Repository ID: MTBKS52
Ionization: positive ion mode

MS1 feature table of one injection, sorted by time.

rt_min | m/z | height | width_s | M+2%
13.28 | 154.968 | 1.7e1 | 6 | -
13.28 | 408.357 | 8.1e0 | 5 | -
13.30 | 112.518 | 3.4e1 | 19 | -
13.30 | 140.994 | 3.4e1 | 3 | -
13.31 | 165.991 | 2.0e1 | 5 | -
13.33 | 182.967 | 3.6e1 | 7 | -
13.33 | 141.988 | 3.4e1 | 3 | -
13.33 | 115.964 | 2.7e1 | 8 | -
13.33 | 338.273 | 1.6e1 | 4 | -
13.34 | 143.963 | 4.2e1 | 3 | -
13.34 | 241.881 | 2.8e1 | 5 | -
13.34 | 154.963 | 1.2e1 | 5 | -
13.34 | 482.394 | 9.8e0 | 5 | -
13.34 | 101.011 | 7.1e0 | 6 | -
13.35 | 243.889 | 2.8e1 | 8 | -
13.35 | 138.976 | 1.5e1 | 4 | -
13.37 | 243.883 | 2.6e1 | 6 | -
13.37 | 145.955 | 2.0e1 | 8 | -
13.37 | 284.910 | 1.8e1 | 6 | -
13.37 | 258.906 | 9.1e0 | 5 | -
13.39 | 241.893 | 2.4e1 | 3 | -
13.39 | 142.991 | 1.5e1 | 4 | -
13.39 | 130.962 | 9.7e0 | 7 | -
13.39 | 113.016 | 3.1e1 | 24 | -
13.39 | 366.364 | 2.1e1 | 4 | -
13.39 | 417.238 | 2.0e1 | 6 | -
13.40 | 117.960 | 1.3e1 | 6 | -
13.41 | 353.265 | 2.2e1 | 7 | -
13.41 | 128.950 | 1.1e1 | 11 | -
13.42 | 142.987 | 1.7e1 | 4 | -
13.42 | 140.954 | 1.1e1 | 3 | -
13.43 | 117.964 | 1.9e1 | 6 | -
13.43 | 159.979 | 9.0e0 | 3 | -
13.44 | 137.965 | 1.5e1 | 8 | -
13.44 | 144.990 | 8.1e0 | 3 | -
13.44 | 149.034 | 6.2e0 | 5 | -
13.45 | 143.960 | 4.9e1 | 10 | -
13.45 | 100.011 | 2.2e1 | 14 | -
13.45 | 165.985 | 1.6e1 | 3 | -
13.45 | 125.964 | 8.1e0 | 6 | -
13.47 | 115.966 | 3.5e1 | 23 | -
13.47 | 223.987 | 1.8e1 | 6 | -
13.48 | 158.962 | 2.6e1 | 8 | -
13.48 | 408.376 | 8.1e0 | 7 | -
13.49 | 184.983 | 5.1e1 | 11 | -
13.50 | 140.995 | 3.3e1 | 7 | -
13.50 | 142.992 | 1.1e1 | 4 | -
13.50 | 153.963 | 8.9e0 | 4 | -
13.50 | 579.168 | 8.1e0 | 2 | -
13.50 | 578.190 | 1.9e1 | 2 | -
13.50 | 917.510 | 7.1e0 | 3 | -
13.51 | 101.073 | 1.6e1 | 5 | -
13.52 | 113.963 | 1.9e1 | 6 | -
13.52 | 140.958 | 1.1e1 | 3 | -
13.52 | 256.920 | 1.0e1 | 4 | -
13.53 | 473.267 | 3.7e1 | 6 | -
13.53 | 140.992 | 3.3e1 | 8 | -
13.54 | 580.215 | 1.8e1 | 3 | -
13.54 | 156.993 | 1.1e1 | 2 | -
13.55 | 509.284 | 3.0e1 | 6 | -
13.55 | 291.111 | 1.8e1 | 4 | -
13.55 | 443.328 | 1.6e1 | 12 | -
13.56 | 269.095 | 1.2e1 | 3 | -
13.56 | 537.186 | 5.0e1 | 8 | -
13.56 | 271.093 | 3.0e1 | 6 | -
13.56 | 300.983 | 2.9e1 | 5 | -
13.56 | 711.197 | 2.7e1 | 4 | -
13.56 | 101.069 | 1.8e1 | 5 | -
13.56 | 474.270 | 1.3e1 | 5 | -
13.57 | 511.223 | 3.0e1 | 5 | -
13.57 | 639.128 | 1.5e1 | 7 | -
13.57 | 917.503 | 7.1e0 | 6 | -
13.58 | 304.973 | 3.0e1 | 7 | -
13.58 | 291.609 | 2.6e1 | 5 | -
13.58 | 145.957 | 2.4e1 | 5 | -
13.58 | 580.198 | 1.9e1 | 8 | -
13.58 | 138.976 | 1.2e1 | 4 | -
13.58 | 1023.428 | 1.1e1 | 5 | -
13.58 | 111.116 | 9.1e0 | 4 | -
13.58 | 1022.473 | 8.1e0 | 5 | -
13.59 | 138.980 | 9.1e0 | 7 | -
13.59 | 616.401 | 8.1e0 | 4 | -
13.59 | 114.013 | 7.1e0 | 5 | -
13.60 | 271.098 | 2.3e1 | 5 | -
13.60 | 491.276 | 2.3e1 | 3 | -
13.60 | 153.958 | 7.1e0 | 6 | -
13.61 | 685.141 | 1.9e1 | 4 | -
13.61 | 746.545 | 7.5e0 | 7 | -
13.62 | 484.269 | 1.5e1 | 4 | -
13.63 | 223.983 | 1.8e1 | 3 | -
13.63 | 157.999 | 1.1e1 | 6 | -
13.64 | 241.883 | 2.5e1 | 3 | -
13.64 | 112.963 | 1.0e1 | 5 | -
13.65 | 182.968 | 3.4e1 | 8 | -
13.66 | 444.335 | 1.0e1 | 3 | -
13.66 | 178.997 | 9.1e0 | 4 | -
13.67 | 284.910 | 2.0e1 | 3 | -
13.67 | 156.995 | 1.2e1 | 2 | -
13.67 | 114.017 | 1.1e1 | 5 | -
13.69 | 142.987 | 1.9e1 | 4 | -
13.71 | 156.993 | 1.4e1 | 7 | -
13.71 | 137.963 | 1.3e1 | 8 | -
13.71 | 101.009 | 1.0e1 | 9 | -
13.72 | 113.964 | 2.6e1 | 7 | -
13.72 | 341.359 | 9.1e0 | 3 | -
13.72 | 526.420 | 8.1e0 | 3 | -
13.72 | 158.006 | 8.1e0 | 5 | -
13.73 | 337.268 | 2.2e1 | 5 | -
13.73 | 183.967 | 9.1e0 | 5 | -
13.73 | 102.131 | 8.5e0 | 5 | -
13.74 | 284.913 | 1.9e1 | 5 | -
13.74 | 101.506 | 1.3e1 | 11 | -
13.75 | 182.191 | 8.1e0 | 4 | -
13.77 | 241.883 | 2.3e1 | 7 | -
13.78 | 182.968 | 3.5e1 | 6 | -
13.78 | 112.518 | 3.4e1 | 34 | -
13.78 | 336.323 | 2.4e1 | 4 | -
13.78 | 101.506 | 1.3e1 | 11 | -
13.78 | 112.081 | 8.0e0 | 3 | -
13.78 | 312.260 | 7.6e0 | 4 | -
13.78 | 145.954 | 3.1e1 | 6 | -
13.79 | 141.957 | 3.4e1 | 11 | -
13.79 | 244.875 | 1.0e1 | 5 | -
13.79 | 185.982 | 8.2e0 | 7 | -
13.80 | 241.887 | 3.3e1 | 8 | -
13.80 | 125.976 | 8.1e0 | 5 | -
13.81 | 146.989 | 8.1e0 | 3 | -
13.83 | 113.967 | 2.3e1 | 4 | -
13.85 | 141.985 | 5.3e1 | 22 | -
13.85 | 117.959 | 1.2e1 | 4 | -
13.85 | 114.013 | 1.0e1 | 3 | -
13.85 | 639.152 | 7.1e0 | 9 | -
13.87 | 165.989 | 2.6e1 | 12 | -
13.87 | 113.964 | 2.3e1 | 12 | -
13.87 | 313.902 | 1.1e1 | 4 | -
13.87 | 125.965 | 8.1e0 | 3 | -
13.88 | 100.011 | 2.2e1 | 5 | -
13.88 | 101.073 | 1.7e1 | 5 | -
13.88 | 424.361 | 1.1e1 | 5 | -
13.89 | 137.965 | 1.2e1 | 5 | -
13.89 | 117.963 | 1.0e1 | 5 | -
13.89 | 145.956 | 2.3e1 | 3 | -
13.91 | 452.405 | 1.4e1 | 5 | -
13.92 | 101.507 | 1.2e1 | 8 | -
13.92 | 422.386 | 1.1e1 | 6 | -
13.93 | 438.380 | 1.1e1 | 4 | -
13.93 | 101.011 | 8.1e0 | 4 | -
13.93 | 125.970 | 7.1e0 | 5 | -
13.94 | 156.996 | 9.8e0 | 4 | -
13.94 | 241.884 | 3.5e1 | 12 | -
13.94 | 112.516 | 3.2e1 | 5 | -
13.95 | 117.956 | 1.4e1 | 3 | -
13.95 | 663.453 | 1.1e1 | 7 | -
13.95 | 128.953 | 9.3e0 | 3 | -
13.97 | 417.236 | 1.1e1 | 7 | -
13.99 | 117.960 | 1.1e1 | 4 | -
14.00 | 146.971 | 7.1e0 | 5 | -
14.01 | 145.959 | 2.4e1 | 8 | -
14.01 | 284.908 | 2.2e1 | 5 | -
14.01 | 142.988 | 1.6e1 | 6 | -
14.02 | 154.967 | 1.3e1 | 4 | -
14.02 | 101.009 | 1.3e1 | 3 | -
14.02 | 101.962 | 8.0e0 | 3 | -
14.03 | 167.994 | 7.1e0 | 9 | -
14.04 | 599.415 | 1.7e1 | 4 | -
14.04 | 137.965 | 1.3e1 | 4 | -
14.04 | 146.981 | 9.1e0 | 4 | -
14.04 | 333.296 | 6.1e0 | 5 | -
14.05 | 112.518 | 3.5e1 | 4 | -
14.05 | 526.410 | 1.4e1 | 4 | -
14.05 | 256.913 | 1.3e1 | 9 | -
14.05 | 101.013 | 1.2e1 | 3 | -
14.05 | 183.962 | 9.1e0 | 5 | -
14.06 | 112.086 | 6.1e0 | 6 | -
14.07 | 158.969 | 2.3e1 | 4 | -
14.08 | 408.366 | 1.2e1 | 3 | -
14.09 | 112.515 | 3.3e1 | 4 | -
14.09 | 165.992 | 1.7e1 | 3 | -
14.09 | 100.963 | 1.1e1 | 5 | -
14.09 | 350.321 | 6.7e0 | 3 | -
14.10 | 101.071 | 2.1e1 | 29 | -
14.10 | 163.988 | 1.0e1 | 4 | -
14.10 | 538.523 | 7.1e0 | 4 | -
14.11 | 186.983 | 3.9e1 | 9 | -
14.11 | 614.489 | 1.1e1 | 5 | -
14.11 | 536.498 | 8.1e0 | 4 | -
14.11 | 141.985 | 4.1e1 | 5 | -
14.11 | 355.275 | 1.5e1 | 5 | -
14.12 | 284.909 | 2.2e1 | 3 | -
14.12 | 100.011 | 1.8e1 | 19 | -
14.12 | 568.592 | 7.1e0 | 4 | -
14.12 | 504.447 | 6.2e0 | 4 | -
14.14 | 145.956 | 2.8e1 | 8 | -
14.14 | 487.363 | 1.4e1 | 3 | -
14.14 | 746.552 | 1.1e1 | 4 | -
14.15 | 113.964 | 2.5e1 | 4 | -
14.16 | 241.882 | 2.3e1 | 4 | -
14.16 | 165.991 | 2.3e1 | 3 | -
14.16 | 702.541 | 1.8e1 | 5 | -
14.17 | 142.995 | 1.6e1 | 4 | -
14.19 | 599.402 | 1.3e1 | 5 | -
14.20 | 140.996 | 5.2e1 | 41 | -
14.20 | 111.522 | 4.7e1 | 5 | -
14.20 | 112.517 | 3.6e1 | 12 | -
14.20 | 223.986 | 2.2e1 | 5 | -
14.20 | 337.144 | 1.6e1 | 5 | -
14.20 | 466.419 | 1.5e1 | 6 | -
14.20 | 380.334 | 9.1e0 | 5 | -
14.20 | 429.327 | 8.1e0 | 2 | -
14.20 | 125.959 | 7.1e0 | 3 | -
14.21 | 279.233 | 5.3e1 | 5 | -
14.21 | 101.007 | 1.2e1 | 4 | -
14.21 | 158.965 | 2.2e1 | 4 | -
14.21 | 280.230 | 1.2e1 | 4 | -
14.21 | 496.425 | 1.1e1 | 3 | -
14.21 | 453.787 | 9.1e0 | 4 | -
14.22 | 113.015 | 3.6e1 | 41 | -
14.22 | 144.985 | 1.7e1 | 9 | -
14.23 | 790.562 | 7.1e0 | 5 | -
14.24 | 733.447 | 5.1e1 | 10 | -
14.24 | 734.437 | 2.6e1 | 2 | -
14.24 | 137.968 | 1.6e1 | 5 | -
14.24 | 256.916 | 1.0e1 | 5 | -
14.24 | 167.981 | 8.1e0 | 6 | -
14.24 | 182.189 | 8.1e0 | 5 | -
14.25 | 497.295 | 3.4e1 | 6 | -
14.25 | 399.321 | 1.0e1 | 6 | -
14.25 | 128.950 | 1.0e1 | 3 | -
14.25 | 526.416 | 7.1e0 | 4 | -
14.26 | 497.312 | 4.2e1 | 6 | -
14.26 | 149.022 | 9.1e0 | 4 | -
14.27 | 385.195 | 2.5e1 | 5 | -
14.27 | 113.961 | 2.2e1 | 7 | -
14.27 | 138.982 | 1.3e1 | 4 | -
14.27 | 728.486 | 2.3e1 | 5 | -
14.27 | 538.527 | 8.1e0 | 3 | -
14.27 | 715.168 | 8.1e0 | 3 | -
14.27 | 112.967 | 7.7e0 | 5 | -
14.28 | 182.966 | 4.1e1 | 16 | -
14.28 | 156.992 | 2.1e1 | 3 | -
14.28 | 815.407 | 1.0e1 | 3 | -
14.29 | 712.461 | 3.6e1 | 7 | -
14.29 | 335.264 | 1.7e1 | 6 | -
14.29 | 386.187 | 7.0e0 | 4 | -
14.30 | 186.978 | 4.5e1 | 11 | -
14.30 | 384.192 | 3.8e1 | 6 | -
14.30 | 640.424 | 7.1e0 | 4 | -
14.31 | 145.957 | 2.7e1 | 9 | -
14.31 | 114.013 | 9.1e0 | 6 | -
14.32 | 141.956 | 2.8e1 | 7 | -
14.32 | 433.238 | 1.6e1 | 6 | -
14.32 | 618.423 | 4.4e1 | 3 | -
14.32 | 110.021 | 2.2e1 | 5 | -
14.32 | 649.395 | 2.2e1 | 4 | -
14.32 | 271.187 | 2.0e1 | 5 | -
14.33 | 115.967 | 3.0e1 | 4 | -
14.33 | 233.156 | 1.1e1 | 5 | -
14.33 | 291.886 | 8.1e0 | 7 | -
14.34 | 672.416 | 4.7e1 | 3 | 17
14.34 | 263.236 | 2.6e1 | 6 | -
14.34 | 167.104 | 1.6e1 | 5 | -
14.35 | 113.965 | 2.1e1 | 8 | -
14.35 | 398.243 | 1.3e1 | 4 | -
14.36 | 111.978 | 6.1e0 | 6 | -
14.36 | 636.434 | 6.1e0 | 4 | -
14.38 | 141.984 | 4.4e1 | 7 | -
14.38 | 101.508 | 1.1e1 | 11 | -
14.38 | 429.324 | 8.1e0 | 3 | -
14.38 | 245.878 | 2.6e1 | 8 | -
14.38 | 138.973 | 1.1e1 | 3 | -
14.38 | 247.878 | 8.1e0 | 3 | -
14.38 | 927.218 | 6.7e0 | 3 | -
14.40 | 241.884 | 2.7e1 | 9 | -
14.40 | 482.398 | 1.2e1 | 4 | -
14.41 | 115.962 | 2.4e1 | 3 | -
14.41 | 100.011 | 2.1e1 | 15 | -
14.41 | 117.962 | 1.6e1 | 4 | -
14.41 | 101.005 | 1.0e1 | 5 | -
14.42 | 112.515 | 3.0e1 | 8 | -
14.42 | 452.404 | 1.3e1 | 4 | -
14.42 | 606.586 | 8.8e0 | 4 | -
14.43 | 256.911 | 1.4e1 | 8 | -
14.43 | 224.985 | 9.1e0 | 4 | -
14.43 | 620.604 | 9.1e0 | 5 | -
14.43 | 125.968 | 1.0e1 | 4 | -
14.44 | 142.993 | 2.2e1 | 12 | -
14.44 | 746.544 | 9.1e0 | 6 | -
14.45 | 541.188 | 3.9e1 | 3 | -
14.45 | 115.967 | 2.5e1 | 7 | -
14.45 | 443.337 | 1.9e1 | 3 | -
14.45 | 480.441 | 1.0e1 | 6 | -
14.46 | 241.888 | 3.0e1 | 3 | -
14.46 | 408.371 | 1.2e1 | 7 | -
14.46 | 156.992 | 1.0e1 | 11 | -
14.46 | 565.525 | 8.1e0 | 5 | -
14.46 | 554.554 | 7.1e0 | 5 | -
14.47 | 520.478 | 1.2e1 | 3 | -
14.48 | 138.976 | 1.2e1 | 4 | -
14.49 | 576.540 | 8.1e0 | 5 | -
14.49 | 113.962 | 2.2e1 | 9 | -
14.49 | 578.566 | 1.1e1 | 5 | -
14.49 | 102.126 | 8.2e0 | 4 | -
14.49 | 506.459 | 8.1e0 | 6 | -
14.50 | 100.956 | 9.1e0 | 13 | -
14.51 | 302.986 | 1.7e1 | 4 | -
14.51 | 685.126 | 1.2e1 | 8 | -
14.51 | 511.225 | 1.2e1 | 3 | -
14.51 | 607.167 | 8.1e0 | 4 | -
14.52 | 536.186 | 2.4e1 | 6 | -
14.52 | 538.182 | 2.0e1 | 4 | -
14.52 | 641.120 | 1.7e1 | 5 | -
14.52 | 178.989 | 9.1e0 | 4 | -
14.52 | 183.967 | 8.5e0 | 3 | -
14.53 | 284.905 | 2.3e1 | 6 | -
14.53 | 367.188 | 1.8e1 | 6 | -
14.53 | 101.506 | 1.2e1 | 7 | -
14.54 | 578.188 | 2.1e1 | 3 | -
14.54 | 539.694 | 1.1e1 | 3 | -
14.54 | 165.979 | 9.0e0 | 3 | -
14.54 | 223.991 | 2.8e1 | 4 | -
14.54 | 101.010 | 1.1e1 | 9 | -
14.55 | 537.187 | 4.3e1 | 9 | -
14.56 | 1022.463 | 1.5e1 | 4 | -
14.56 | 596.626 | 1.2e1 | 2 | -
14.56 | 550.514 | 1.2e1 | 4 | -
14.57 | 312.257 | 3.3e1 | 8 | -
14.57 | 512.226 | 1.5e1 | 6 | -
14.57 | 506.455 | 1.1e1 | 2 | -
14.58 | 639.120 | 3.0e1 | 13 | -
14.58 | 539.669 | 8.6e0 | 4 | -
14.59 | 483.268 | 5.3e1 | 12 | -
14.59 | 186.982 | 3.7e1 | 13 | -
14.59 | 270.597 | 3.2e1 | 10 | -
14.59 | 536.193 | 2.3e1 | 4 | -
14.59 | 269.098 | 2.0e1 | 4 | -
14.59 | 502.217 | 1.9e1 | 6 | -
14.59 | 662.666 | 9.1e0 | 7 | -
14.59 | 570.320 | 8.1e0 | 5 | -
14.60 | 965.531 | 3.5e1 | 11 | -
14.60 | 433.231 | 2.3e1 | 6 | -
14.60 | 100.011 | 1.7e1 | 8 | -
14.60 | 291.115 | 1.3e1 | 8 | -
14.60 | 245.878 | 2.3e1 | 4 | -
14.60 | 566.568 | 1.3e1 | 5 | -
14.60 | 554.564 | 1.2e1 | 6 | -
14.60 | 619.594 | 6.7e0 | 4 | -
14.61 | 243.882 | 4.1e1 | 6 | -
14.61 | 291.607 | 1.6e1 | 10 | -
14.61 | 480.460 | 1.1e1 | 2 | -
14.62 | 338.335 | 1.2e1 | 4 | -
14.62 | 927.251 | 6.7e0 | 7 | -
14.63 | 223.991 | 3.1e1 | 3 | -
14.63 | 538.516 | 1.5e1 | 5 | -
14.63 | 101.510 | 1.0e1 | 5 | -
14.63 | 503.223 | 1.0e1 | 5 | -
14.63 | 682.141 | 7.1e0 | 5 | -
14.64 | 687.127 | 1.9e1 | 3 | -
14.64 | 685.112 | 1.8e1 | 7 | -
14.64 | 511.221 | 1.6e1 | 4 | -
14.64 | 117.959 | 1.5e1 | 7 | -
14.64 | 256.918 | 1.5e1 | 8 | -
14.65 | 115.964 | 2.7e1 | 10 | -
14.65 | 182.194 | 1.1e1 | 4 | -
14.65 | 101.504 | 8.0e0 | 5 | -
14.65 | 186.977 | 4.1e1 | 9 | -
14.65 | 483.261 | 3.4e1 | 4 | -
14.65 | 241.882 | 3.2e1 | 5 | -
14.65 | 302.980 | 2.2e1 | 4 | -
14.65 | 113.962 | 1.7e1 | 8 | -
14.65 | 291.612 | 1.6e1 | 6 | -
14.65 | 271.594 | 1.4e1 | 3 | -
14.65 | 560.507 | 9.1e0 | 6 | -
14.65 | 605.568 | 7.1e0 | 6 | -
14.66 | 534.496 | 1.8e1 | 6 | -
14.67 | 100.014 | 1.7e1 | 4 | -
14.67 | 165.993 | 1.7e1 | 5 | -
14.68 | 507.268 | 2.2e1 | 6 | -
14.68 | 492.445 | 1.2e1 | 3 | -
14.68 | 389.821 | 8.1e0 | 6 | -
14.68 | 580.202 | 8.1e0 | 6 | -
14.68 | 167.984 | 7.1e0 | 7 | -
14.70 | 223.992 | 3.0e1 | 5 | -
14.70 | 537.177 | 2.4e1 | 5 | -
14.70 | 433.229 | 2.0e1 | 5 | -
14.70 | 685.116 | 1.3e1 | 5 | -
14.70 | 659.273 | 1.2e1 | 5 | -
14.70 | 422.375 | 9.1e0 | 6 | -
14.70 | 487.351 | 9.1e0 | 5 | -
14.71 | 601.419 | 1.5e1 | 5 | -
14.71 | 270.594 | 1.5e1 | 3 | -
14.71 | 520.475 | 1.4e1 | 8 | -
14.71 | 602.572 | 1.3e1 | 3 | -
14.71 | 632.599 | 1.2e1 | 4 | -
14.71 | 507.481 | 7.1e0 | 4 | -
14.73 | 566.551 | 2.1e1 | 4 | -
14.73 | 445.321 | 1.0e1 | 3 | -
14.73 | 470.475 | 6.9e0 | 4 | -
14.74 | 1021.442 | 9.1e0 | 4 | -
14.74 | 352.306 | 9.1e0 | 5 | -
14.74 | 610.625 | 7.1e0 | 4 | -
